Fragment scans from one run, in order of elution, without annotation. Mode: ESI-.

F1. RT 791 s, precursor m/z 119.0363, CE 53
'52.7949' '77'
'56.5033' '83'
'60.9283' '82'
'79.2959' '81'
'83.4715' '99'
'84.7296' '100'
'95.0027' '90'

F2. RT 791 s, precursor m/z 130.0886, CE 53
'53.4033' '45'
'61.9882' '100'
'78.8360' '46'
'87.6433' '46'
'119.6392' '44'
'121.6980' '49'
'123.4505' '52'
'130.0883' '65'

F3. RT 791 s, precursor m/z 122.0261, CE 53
'55.4846' '53'
'57.8853' '45'
'62.5140' '56'
'65.6165' '52'
'67.3374' '50'
'74.2598' '52'
'80.8777' '50'
'85.3824' '47'
'94.0305' '61'
'122.0258' '100'

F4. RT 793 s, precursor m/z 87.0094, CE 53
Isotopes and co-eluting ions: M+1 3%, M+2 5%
'55.8922' '15'
'58.0078' '13'
'61.0712' '14'
'87.0093' '100'

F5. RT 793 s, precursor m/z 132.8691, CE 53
'53.9494' '4'
'71.0142' '6'
'91.9754' '7'
'132.8693' '100'

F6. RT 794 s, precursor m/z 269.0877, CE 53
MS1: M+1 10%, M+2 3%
'69.6391' '93'
'89.0245' '96'
'100.2405' '94'
'188.7842' '100'
'203.0398' '99'

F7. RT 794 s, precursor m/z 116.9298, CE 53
'73.0294' '37'
'98.2091' '33'
'99.9266' '100'
'105.5896' '38'

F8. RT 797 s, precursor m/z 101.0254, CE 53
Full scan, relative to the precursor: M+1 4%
'59.0135' '32'
'71.0013' '31'
'71.0138' '35'
'73.0297' '100'
'101.0252' '64'

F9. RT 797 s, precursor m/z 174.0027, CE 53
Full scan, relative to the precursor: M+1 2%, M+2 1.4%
'50.0781' '4'
'61.9883' '100'
'98.0590' '3'
'131.0838' '10'

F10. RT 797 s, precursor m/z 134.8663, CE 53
'75.0054' '8'
'75.0091' '34'
'134.8668' '100'

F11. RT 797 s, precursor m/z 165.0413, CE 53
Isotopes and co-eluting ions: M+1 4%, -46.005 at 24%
'61.1271' '36'
'75.0089' '100'
'77.9807' '36'
'100.3559' '38'
'129.5510' '42'
'165.0409' '65'

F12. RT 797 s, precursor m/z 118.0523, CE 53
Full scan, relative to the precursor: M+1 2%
'72.0092' '36'
'74.0249' '100'
'77.1073' '26'
'118.0528' '37'

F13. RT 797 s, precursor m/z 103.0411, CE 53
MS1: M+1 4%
'50.1371' '29'
'54.2268' '36'
'54.3265' '32'
'62.5093' '42'
'71.2316' '36'
'72.6638' '35'
'74.0250' '100'
'75.3429' '36'
'81.9583' '41'
'87.4817' '36'
'91.9761' '41'

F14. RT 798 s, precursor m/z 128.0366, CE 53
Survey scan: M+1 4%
'50.2099' '34'
'50.8610' '36'
'57.8594' '38'
'78.8444' '52'
'92.7562' '46'
'98.7914' '44'
'125.9647' '46'
'128.0367' '100'

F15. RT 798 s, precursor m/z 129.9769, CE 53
'61.9883' '100'
'68.0732' '21'
'84.9380' '21'

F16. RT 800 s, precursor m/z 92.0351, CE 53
'60.4128' '7'
'68.4150' '8'
'76.8563' '8'
'78.3072' '9'
'92.0352' '100'

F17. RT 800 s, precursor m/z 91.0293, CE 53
'53.2667' '25'
'58.3444' '24'
'58.6731' '22'
'66.6336' '24'
'68.1363' '22'
'76.7119' '28'
'79.8170' '24'
'91.0296' '100'

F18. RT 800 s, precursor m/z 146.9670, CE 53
'61.9883' '100'
'87.9260' '10'
'89.0246' '6'
'91.9752' '10'
'102.9504' '7'
'102.9578' '6'

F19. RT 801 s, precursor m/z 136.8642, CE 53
'58.9563' '19'
'91.4193' '22'
'93.0353' '79'
'110.6771' '20'
'136.8637' '100'

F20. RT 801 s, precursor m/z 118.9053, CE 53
'62.2287' '84'
'86.9157' '100'

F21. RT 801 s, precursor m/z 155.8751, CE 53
'52.5981' '15'
'57.9756' '100'
'64.8479' '16'
'66.0651' '14'
'77.1343' '16'
'155.8759' '41'

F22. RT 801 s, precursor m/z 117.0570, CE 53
'61.9070' '38'
'71.0504' '59'
'99.9268' '100'
'108.1176' '46'

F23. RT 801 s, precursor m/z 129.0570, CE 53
'68.2813' '54'
'85.0662' '100'
'88.9252' '55'
'118.7994' '59'
'127.3901' '59'

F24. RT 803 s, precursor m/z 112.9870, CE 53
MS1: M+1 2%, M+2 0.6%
'56.1008' '9'
'63.1801' '8'
'66.9001' '10'
'68.9958' '100'
'91.9760' '13'

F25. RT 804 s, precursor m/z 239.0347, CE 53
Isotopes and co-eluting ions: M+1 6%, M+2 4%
'79.9577' '100'
'91.9744' '45'
'124.0088' '94'
'152.1005' '12'
'182.9240' '11'

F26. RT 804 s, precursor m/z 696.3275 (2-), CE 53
'106.3989' '28'
'185.1158' '34'
'411.0074' '36'
'509.4377' '39'
'696.3299' '100'
'808.8469' '39'

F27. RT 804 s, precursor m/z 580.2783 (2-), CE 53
'88.0412' '81'
'111.2558' '72'
'156.8244' '74'
'173.8064' '89'
'190.2934' '73'
'348.5608' '97'
'422.0782' '81'
'510.3021' '92'
'779.1876' '100'
'832.8656' '88'
'954.3434' '93'

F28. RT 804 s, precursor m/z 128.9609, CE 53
'62.6627' '30'
'72.8724' '28'
'91.9744' '100'
'102.7560' '26'
'107.3807' '26'

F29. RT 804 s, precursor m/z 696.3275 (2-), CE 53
'102.7323' '29'
'132.0359' '36'
'164.8953' '36'
'265.4655' '36'
'316.4543' '31'
'326.6200' '34'
'336.0726' '37'
'577.8239' '43'
'696.3216' '100'
'801.7945' '40'
'835.9509' '40'
'977.8134' '40'

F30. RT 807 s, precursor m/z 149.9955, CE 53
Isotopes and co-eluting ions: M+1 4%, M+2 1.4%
'51.0347' '55'
'97.9698' '71'
'106.0060' '81'
'107.9810' '75'
'149.9953' '100'

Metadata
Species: Rattus norvegicus
Acquired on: Thermo Q Exactive Orbitrap
Sample: time: 3 weeks treatment; health: chronic social isolation (depression model); material: serum; treatment: vehicle (saline); group: Chronic social isolation
Study: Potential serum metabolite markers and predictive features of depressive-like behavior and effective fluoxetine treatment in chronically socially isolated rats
